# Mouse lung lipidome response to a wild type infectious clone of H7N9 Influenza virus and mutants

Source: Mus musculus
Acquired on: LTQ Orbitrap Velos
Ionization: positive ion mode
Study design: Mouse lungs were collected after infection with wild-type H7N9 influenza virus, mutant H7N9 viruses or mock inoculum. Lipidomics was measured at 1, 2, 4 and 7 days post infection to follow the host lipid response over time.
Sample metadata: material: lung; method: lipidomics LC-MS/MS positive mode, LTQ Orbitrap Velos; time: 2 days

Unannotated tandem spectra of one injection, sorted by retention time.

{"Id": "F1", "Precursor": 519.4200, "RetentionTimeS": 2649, "mz_values": [137.121,179.788,195.063,255.093,281.060,313.169,335.314,363.231,387.367,389.331,415.010,429.149,431.470,432.433,443.386,446.255,456.379,459.415,461.427,463.259,466.728,473.485,474.305,484.352,501.383,502.342,503.119,510.993], "intensity_values": [4,5,12,7,16,10,6,5,5,5,4,14,6,4,11,5,18,11,13,6,4,7,40,7,100,26,31,10]}

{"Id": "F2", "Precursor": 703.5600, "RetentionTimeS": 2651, "mz_values": [184.015,185.036,186.102,685.639], "intensity_values": [100,28,9,18]}

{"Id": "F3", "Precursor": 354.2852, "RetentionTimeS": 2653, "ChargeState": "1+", "mz_values": [103.054,175.049,266.939,309.236,336.198,337.179], "intensity_values": [100,70,5,5,7,34]}

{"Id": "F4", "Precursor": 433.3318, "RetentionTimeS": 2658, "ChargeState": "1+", "mz_values": [85.099,99.083,127.063,141.068,141.867,148.972,167.043,209.064,210.955,239.079,268.992,275.080,289.084,293.225,307.212,318.940,320.899,322.029,322.908,323.846,345.182,370.293,375.368,388.382,414.341,415.361,416.365], "intensity_values": [29,12,57,66,2,25,3,4,4,3,3,97,100,30,27,5,38,3,31,3,2,4,3,5,2,15,5]}

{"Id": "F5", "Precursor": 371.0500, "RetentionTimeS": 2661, "mz_values": [111.008,129.009,147.058,195.004,203.153,237.066,241.110,259.199,269.010,295.062,311.018,313.115,325.385,328.999,329.964,353.012,354.061,355.093], "intensity_values": [3,11,15,18,3,3,15,40,4,13,11,3,3,100,3,28,4,34]}

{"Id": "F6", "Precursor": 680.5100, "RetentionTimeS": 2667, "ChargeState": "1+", "mz_values": [125.000,184.073,185.077,186.078], "intensity_values": [2,100,27,13]}

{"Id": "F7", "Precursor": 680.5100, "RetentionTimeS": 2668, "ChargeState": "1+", "mz_values": [183.996,184.971,185.994,617.521,635.400,662.469,663.564], "intensity_values": [100,30,14,3,8,4,2]}

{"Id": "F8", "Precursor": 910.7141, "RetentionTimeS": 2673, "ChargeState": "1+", "mz_values": [142.983,163.081,167.933,241.821,257.795,283.020,284.022,438.363,449.055,469.866,628.542,650.514,765.229,791.475,836.550], "intensity_values": [5,5,5,6,5,100,20,6,5,5,22,7,5,6,6]}

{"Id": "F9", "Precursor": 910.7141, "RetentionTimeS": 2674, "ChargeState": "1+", "mz_values": [282.966,283.920,526.452,583.575,593.641,628.614,648.657,649.709,650.544,651.539,700.545,723.644,725.754,765.735,791.572,809.694,823.585,824.699,825.556,850.454,851.621,852.714,853.677,857.836,874.816,875.826,892.712,893.710], "intensity_values": [43,15,12,10,10,24,12,19,100,26,23,18,21,11,18,10,27,19,12,12,33,10,12,12,14,12,51,32]}

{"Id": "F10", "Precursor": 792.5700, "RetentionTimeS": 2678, "mz_values": [385.271,437.203,463.200,465.299,507.128,575.534,605.562,606.600,607.587,608.277,621.607,651.485,713.149,729.188,730.201,732.692,757.387,774.506,775.591], "intensity_values": [3,31,7,3,2,100,4,12,64,3,6,8,2,12,2,3,3,9,6]}

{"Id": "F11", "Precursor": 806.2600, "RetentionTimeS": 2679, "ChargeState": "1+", "mz_values": [184.010,281.072,296.950,341.195,357.105,371.228,385.307,429.197,431.131,445.193,447.167,503.315,504.296,505.160,520.989,620.672,621.656,661.655,665.583,700.672,701.657,719.599,724.641,743.058,746.813,747.532,787.722,788.662], "intensity_values": [85,23,13,12,15,23,14,16,24,12,16,14,19,48,27,21,100,13,23,13,27,48,30,62,20,19,32,79]}

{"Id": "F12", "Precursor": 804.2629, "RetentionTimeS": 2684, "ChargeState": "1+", "mz_values": [184.003,184.810,223.078,267.029,281.056,297.151,341.013,355.127,371.205,389.151,429.078,445.185,503.147,519.362,605.768,609.582,618.664,619.620,663.655,717.630,729.533,741.233,743.761,744.628,745.626,760.949,785.695,786.676], "intensity_values": [54,6,6,6,40,13,15,28,50,9,39,26,100,28,17,7,6,66,31,12,6,51,7,9,20,9,16,53]}

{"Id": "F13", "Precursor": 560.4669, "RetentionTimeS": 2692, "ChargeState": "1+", "mz_values": [123.004,167.181,253.017,271.328,280.092,297.178,323.246,346.376,373.308,377.261,403.349,420.235,420.947,443.230,451.249,461.347,463.301,472.526,486.530,497.384,498.498,502.389,515.384,524.422,532.339,542.488,543.372,551.478], "intensity_values": [6,6,5,6,5,6,8,6,6,10,6,10,6,6,7,100,6,7,8,24,5,9,40,10,6,59,38,7]}

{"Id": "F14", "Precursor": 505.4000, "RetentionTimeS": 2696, "mz_values": [125.035,133.073,154.079,156.160,261.195,281.237,282.130,283.136,299.125,374.309,379.341,388.275,400.471,417.155,423.349,429.350,431.433,442.310,445.440,447.537,452.282,459.138,460.347,461.409,462.341,463.525,487.431,488.445], "intensity_values": [3,5,4,4,4,5,6,12,4,8,3,3,4,7,4,3,8,7,9,8,5,14,100,6,4,4,32,22]}

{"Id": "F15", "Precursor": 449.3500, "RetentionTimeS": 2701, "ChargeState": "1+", "mz_values": [99.130,141.087,142.103,143.174,148.995,149.973,151.060,243.112,288.119,289.273,290.224,291.168,305.272,307.247,308.273,309.203,389.316,392.997,404.362,431.378,432.302,433.168], "intensity_values": [15,67,53,13,11,8,5,3,5,44,100,97,2,4,20,19,4,5,4,16,2,4]}

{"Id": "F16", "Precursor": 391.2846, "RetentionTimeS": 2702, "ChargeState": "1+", "mz_values": [113.050,148.964,167.015,260.984,279.096,279.928,373.308], "intensity_values": [33,98,24,23,100,2,6]}

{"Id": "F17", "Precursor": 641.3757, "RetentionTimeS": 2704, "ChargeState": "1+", "mz_values": [194.966,261.182,283.129,329.232,354.314,355.244,433.232,456.234,469.397,483.350,485.461,495.488,500.826,517.552,536.388,543.563,560.548,565.366,578.540,581.394,582.377,583.428,595.535,596.714,605.351,611.457,623.443,624.633], "intensity_values": [100,4,6,4,8,10,5,14,6,12,4,6,5,65,6,6,10,5,9,8,4,12,6,15,6,5,31,18]}

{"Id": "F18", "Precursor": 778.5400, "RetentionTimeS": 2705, "mz_values": [183.980,361.252,418.204,637.422,743.328,760.473], "intensity_values": [100,5,11,2,4,12]}

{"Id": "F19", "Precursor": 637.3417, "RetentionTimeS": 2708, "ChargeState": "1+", "mz_values": [281.135,311.116,319.087,337.194,353.174,367.206,371.264,375.125,376.116,385.284,417.185,431.177,432.177,581.259,619.508], "intensity_values": [2,4,3,5,7,11,2,46,4,5,4,100,8,14,2]}

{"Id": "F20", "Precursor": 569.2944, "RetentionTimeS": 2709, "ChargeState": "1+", "mz_values": [401.107,457.170,513.232], "intensity_values": [19,100,11]}

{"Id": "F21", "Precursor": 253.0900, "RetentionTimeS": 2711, "mz_values": [111.064,123.053,127.034,137.063,151.190,155.118,168.982,171.096,175.157,176.126,177.154,179.117,189.071,193.171,194.938,195.842,197.131,207.237,210.960,212.118,217.226,235.179,236.231], "intensity_values": [8,7,2,3,3,4,10,2,5,2,5,3,2,20,68,4,12,8,92,4,21,100,5]}

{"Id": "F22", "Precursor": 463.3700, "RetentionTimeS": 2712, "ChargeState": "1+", "mz_values": [99.082,100.052,141.059,142.070,143.098,149.050,155.057,157.123,289.080,290.133,291.093,295.234,303.195,304.207,305.135,307.205,308.165,309.167,321.268,322.203,323.201,333.037,351.161,403.438,418.361,427.439,445.279,446.156], "intensity_values": [21,9,39,26,6,5,24,9,18,38,39,5,10,30,33,10,22,21,5,12,20,16,47,6,7,4,47,100]}

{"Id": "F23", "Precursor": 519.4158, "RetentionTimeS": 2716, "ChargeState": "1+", "mz_values": [135.052,168.187,194.979,261.210,270.200,281.201,283.034,305.160,341.055,387.362,392.368,394.351,405.112,415.227,429.153,430.218,431.252,438.191,449.397,459.468,460.909,461.829,474.342,475.075,500.556,501.438,503.209,504.057], "intensity_values": [5,7,5,5,7,12,5,9,5,6,8,6,7,13,13,7,6,12,6,9,9,8,39,7,71,100,28,5]}

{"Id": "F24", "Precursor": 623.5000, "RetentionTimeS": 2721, "mz_values": [157.074,169.064,171.155,183.143,185.136,195.147,197.182,199.147,201.136,211.210,223.187,225.162,237.183,239.229,293.303,311.261,313.286,314.218,349.386,367.274,504.110,560.556,563.215,567.376,578.597,605.530,606.489,623.498], "intensity_values": [8,11,7,10,8,8,8,7,7,9,10,9,7,12,13,20,100,8,7,33,7,11,15,31,13,32,14,50]}

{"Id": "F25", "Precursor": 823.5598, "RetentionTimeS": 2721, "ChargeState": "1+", "mz_values": [104.107,120.966,146.982,184.073,185.078,206.056,222.014,257.918,305.981,311.218,315.864,341.305,432.210,472.798,478.327,479.324,506.605,511.813,522.963,538.454,576.580,602.525,640.544,646.458,675.830], "intensity_values": [12,5,5,71,8,6,38,2,100,2,3,4,2,2,2,2,2,2,2,4,2,4,4,7,3]}

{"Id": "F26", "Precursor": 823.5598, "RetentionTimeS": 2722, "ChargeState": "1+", "mz_values": [183.989,222.004,305.935,341.356,385.343,483.433,540.440,569.144,628.740,630.135,638.602,651.524,697.623,705.510,721.611,722.599,725.220,738.525,749.670,760.681,763.578,764.638,765.489,778.479,787.516,788.648,805.551,806.522], "intensity_values": [15,23,73,24,11,6,7,6,11,6,38,12,10,11,17,18,8,6,8,12,18,23,9,23,13,12,100,31]}

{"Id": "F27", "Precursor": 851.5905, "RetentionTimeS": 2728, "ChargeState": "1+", "mz_values": [102.055,124.937,142.948,184.074,188.126,211.969,225.985,243.996,244.999,247.088,284.026,285.030,301.128,371.276,373.212,374.211,399.227,400.228,445.261,491.233,500.278,522.260,523.261,746.448,750.452,819.473,820.473,833.882], "intensity_values": [67,26,5,14,5,15,6,100,8,5,25,8,4,5,9,8,8,7,4,5,7,8,9,5,16,66,10,5]}

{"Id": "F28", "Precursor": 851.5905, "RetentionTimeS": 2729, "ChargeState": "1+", "mz_values": [311.340,324.299,325.011,385.243,496.450,566.312,607.542,792.707,793.641,805.655,806.629,833.623], "intensity_values": [2,31,2,16,7,31,100,3,3,3,28,3]}

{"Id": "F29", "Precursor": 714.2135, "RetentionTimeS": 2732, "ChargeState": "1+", "mz_values": [154.967,184.024,210.943,247.155,265.212,266.236,285.263,303.202,304.298,321.164,322.289,355.018,371.110,375.174,376.225,393.196,394.229,401.269,419.174,431.278,449.167,457.197,475.331,577.530,578.624,669.414,695.927,696.702], "intensity_values": [34,7,34,10,36,9,14,29,10,12,7,35,50,58,17,53,8,21,20,8,30,15,10,100,46,29,12,14]}

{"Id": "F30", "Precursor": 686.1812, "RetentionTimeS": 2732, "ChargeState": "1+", "mz_values": [149.045,167.056,184.073,221.084,222.087,223.064,225.044,239.092,266.998,281.051,285.010,287.006,299.062,341.019,342.019,343.017,355.070,356.071,357.068,359.028,360.029,361.027,371.101,402.984,429.089,430.090,431.089,668.553], "intensity_values": [12,3,5,12,3,24,14,2,3,16,25,3,23,16,8,11,100,5,9,27,10,16,3,3,11,4,9,3]}

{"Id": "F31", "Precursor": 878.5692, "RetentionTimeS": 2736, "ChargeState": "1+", "mz_values": [184.017,550.472,568.450,693.643,791.526,793.656,818.707,820.498,833.703,860.447,861.737], "intensity_values": [100,5,5,4,11,13,3,3,2,8,5]}

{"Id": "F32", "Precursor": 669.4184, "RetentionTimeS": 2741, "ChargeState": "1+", "mz_values": [283.137,431.049,432.111,474.117,483.282,484.546,503.220,504.143,505.246,544.536,545.427,562.780,563.995,570.401,571.543,589.038,593.453,605.729,606.522,609.581,610.789,611.474,613.276,623.500,624.325,634.447,651.341,652.316], "intensity_values": [12,32,37,9,14,17,17,44,9,22,28,13,100,7,41,8,8,8,13,17,9,26,46,19,74,11,44,13]}

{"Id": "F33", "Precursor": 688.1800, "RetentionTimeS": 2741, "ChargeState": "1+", "mz_values": [127.093,149.046,184.074,223.064,225.046,274.779,281.050,282.051,283.049,285.009,286.009,287.007,299.061,301.058,343.014,355.070,356.070,357.068,359.029,361.025,469.685,476.228,515.773,517.867,549.452,626.106], "intensity_values": [6,8,15,24,15,6,20,10,8,29,16,28,24,15,10,87,45,100,18,17,6,7,6,6,6,7]}

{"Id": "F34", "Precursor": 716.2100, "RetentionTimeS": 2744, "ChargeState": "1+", "mz_values": [154.911,183.981,266.295,297.306,353.281,355.074,356.200,357.026,364.270,371.207,372.286,373.117,376.316,429.029,447.203,575.534,579.594,580.666,589.427,627.653,631.450,656.480,657.604,671.422,672.548,697.756,698.573,699.598], "intensity_values": [5,100,9,6,8,22,12,18,5,21,26,24,6,7,7,12,15,6,7,5,6,6,20,20,9,14,25,10]}

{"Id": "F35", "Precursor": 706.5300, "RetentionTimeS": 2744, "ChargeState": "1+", "mz_values": [125.000,184.073,185.077,186.078], "intensity_values": [3,100,24,12]}

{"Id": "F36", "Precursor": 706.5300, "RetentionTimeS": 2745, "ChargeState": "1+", "mz_values": [183.965,184.952,185.987,688.498], "intensity_values": [100,31,13,2]}

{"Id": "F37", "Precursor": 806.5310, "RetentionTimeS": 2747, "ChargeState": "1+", "mz_values": [183.992,185.024,195.019,281.100,324.305,341.308,385.301,491.525,505.210,515.453,533.464,589.531,603.676,607.521,608.501,621.519,625.668,665.604,687.560,694.580,701.609,705.460,719.477,724.601,743.357,747.540,788.516,789.429], "intensity_values": [18,4,13,3,4,4,3,5,4,6,17,25,4,100,4,23,8,9,10,7,3,18,10,4,12,5,45,5]}

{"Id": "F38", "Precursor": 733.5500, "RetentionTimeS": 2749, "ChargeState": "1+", "mz_values": [166.007,184.002,185.037,249.038,313.264,431.244,465.253,493.381,495.390,525.346,545.314,548.699,549.523,550.605,591.618,593.397,605.422,607.626,645.448,672.848,673.597,674.555,675.394,704.800,715.569,716.588], "intensity_values": [2,100,16,3,3,2,3,3,2,2,6,7,16,4,2,3,3,4,3,2,9,8,2,3,30,9]}

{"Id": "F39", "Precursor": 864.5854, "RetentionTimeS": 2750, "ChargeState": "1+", "mz_values": [199.181,258.053,324.396,505.188,563.372,565.565,568.618,577.750,591.887,647.538,653.325,657.742,679.642,690.601,723.664,724.730,726.852,728.661,763.450,777.678,788.663,801.421,802.356,804.832,806.655,832.487,835.277,846.725], "intensity_values": [15,24,14,12,18,13,16,12,30,16,15,25,100,13,13,23,19,29,26,39,19,32,18,19,23,83,18,69]}

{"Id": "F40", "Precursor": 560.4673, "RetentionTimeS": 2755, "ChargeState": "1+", "mz_values": [265.128,281.309,307.214,316.170,341.126,361.352,363.372,420.341,442.539,443.486,447.265,460.347,461.395,462.156,479.420,486.383,497.379,498.929,500.464,501.509,502.284,504.602,515.410,516.459,524.573,528.446,542.566,543.428], "intensity_values": [3,4,3,3,4,6,3,8,5,3,4,6,100,6,13,4,17,3,3,3,6,4,18,3,7,3,38,17]}

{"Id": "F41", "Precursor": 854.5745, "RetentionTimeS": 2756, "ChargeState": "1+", "mz_values": [91.947,120.966,124.037,170.913,184.073,207.998,222.014,238.279,270.169,316.747,334.195,433.210,446.662,485.213,487.223,516.979,522.275,550.152,563.877,587.112,599.007,655.507,723.880,767.455], "intensity_values": [3,18,5,4,100,8,70,3,3,3,3,3,3,4,5,3,4,3,3,3,4,8,3,20]}

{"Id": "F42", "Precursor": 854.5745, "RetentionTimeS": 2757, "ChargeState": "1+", "mz_values": [184.017,221.922,287.004,361.285,549.485,566.880,568.245,588.378,608.708,609.724,610.556,632.495,655.614,669.641,726.622,727.793,736.772,740.363,753.555,767.567,769.423,794.568,795.674,796.586,809.687,836.607,837.469,854.575], "intensity_values": [14,37,9,7,6,9,9,14,8,7,25,6,23,100,13,7,7,7,70,77,6,14,14,6,10,49,9,41]}

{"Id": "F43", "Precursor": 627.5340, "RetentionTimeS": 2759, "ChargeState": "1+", "mz_values": [131.063,143.009,145.062,159.075,163.005,171.019,173.117,175.210,185.041,201.161,203.090,215.077,239.173,265.291,269.185,271.208,287.112,297.187,313.227,315.220,339.346,341.269,345.268,371.346,535.490,564.472,609.447,627.529], "intensity_values": [8,6,7,9,7,8,7,7,6,7,20,11,12,7,14,7,7,10,22,8,18,100,8,47,7,9,23,81]}

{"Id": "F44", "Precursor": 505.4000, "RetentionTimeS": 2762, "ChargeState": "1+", "mz_values": [169.077,207.174,221.189,266.934,281.043,282.117,283.102,313.291,347.266,366.054,379.189,393.424,417.221,442.368,445.262,447.522,449.233,451.347,459.332,460.436,461.757,463.154,469.516,470.383,475.991,487.436,488.837,496.967], "intensity_values": [7,8,7,6,25,10,34,11,6,8,8,14,18,17,9,15,7,18,7,100,7,6,18,11,6,98,11,22]}

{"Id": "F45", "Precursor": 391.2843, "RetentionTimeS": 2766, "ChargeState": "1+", "mz_values": [71.099,113.079,148.928,166.958,233.086,260.982,265.115,279.103,355.289,373.255], "intensity_values": [12,36,99,20,3,23,2,100,2,11]}

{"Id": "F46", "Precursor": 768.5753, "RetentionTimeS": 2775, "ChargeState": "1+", "mz_values": [95.086,109.101,123.117,137.133,184.073,198.974,216.985,239.237,313.274,511.241,551.503], "intensity_values": [5,4,3,2,4,28,3,9,15,2,100]}

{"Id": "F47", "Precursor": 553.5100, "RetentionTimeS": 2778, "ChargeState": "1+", "mz_values": [123.110,124.054,125.046,137.115,138.115,139.106,151.170,152.080,165.141,221.249,222.248,239.215,240.229,241.219,298.233,313.296,508.511,535.280], "intensity_values": [15,8,6,11,6,4,7,4,6,12,9,98,100,26,5,9,3,6]}

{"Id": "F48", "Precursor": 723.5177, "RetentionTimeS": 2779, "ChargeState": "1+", "mz_values": [140.119,146.982,148.997,159.970,164.186,184.073,185.077,186.079,188.045,260.797,317.739,367.418,469.051,540.475,552.500,575.508,576.841,597.486,628.088,664.470,699.902], "intensity_values": [5,15,21,4,5,100,27,5,6,5,4,5,5,88,18,8,5,13,6,33,5]}

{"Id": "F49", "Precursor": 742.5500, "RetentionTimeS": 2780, "mz_values": [184.064,353.283,379.354,382.211,447.478,475.333,516.207,545.615,557.477,559.478,566.370,571.439,586.987,599.646,601.505,602.492,648.875,649.494,657.095,661.602,679.430,683.580,684.610,696.593,697.537,698.731,724.559,725.541], "intensity_values": [40,3,7,5,4,3,3,3,6,6,4,4,3,5,44,5,8,26,4,7,10,74,7,13,100,4,33,20]}

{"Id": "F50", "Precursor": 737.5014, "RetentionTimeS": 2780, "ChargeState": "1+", "mz_values": [95.086,100.112,118.050,154.081,184.073,185.077,186.078,194.175,199.192,237.257,300.994,409.049,411.757,439.685,442.330,448.224,535.041,564.497,565.503,570.064,596.473,716.877,734.781,737.503], "intensity_values": [3,2,10,2,100,16,8,2,2,2,2,2,2,2,2,2,2,3,20,2,10,2,2,3]}

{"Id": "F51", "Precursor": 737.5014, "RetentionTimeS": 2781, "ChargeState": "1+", "mz_values": [184.056,185.045,552.608,564.534,565.594,566.376,595.551,596.531,597.511,602.559,619.831,620.599,639.525,674.562,677.733,679.500,680.545,692.471,718.910,719.646,720.587], "intensity_values": [10,3,9,4,26,2,11,100,2,3,3,8,3,3,4,4,2,4,5,14,3]}
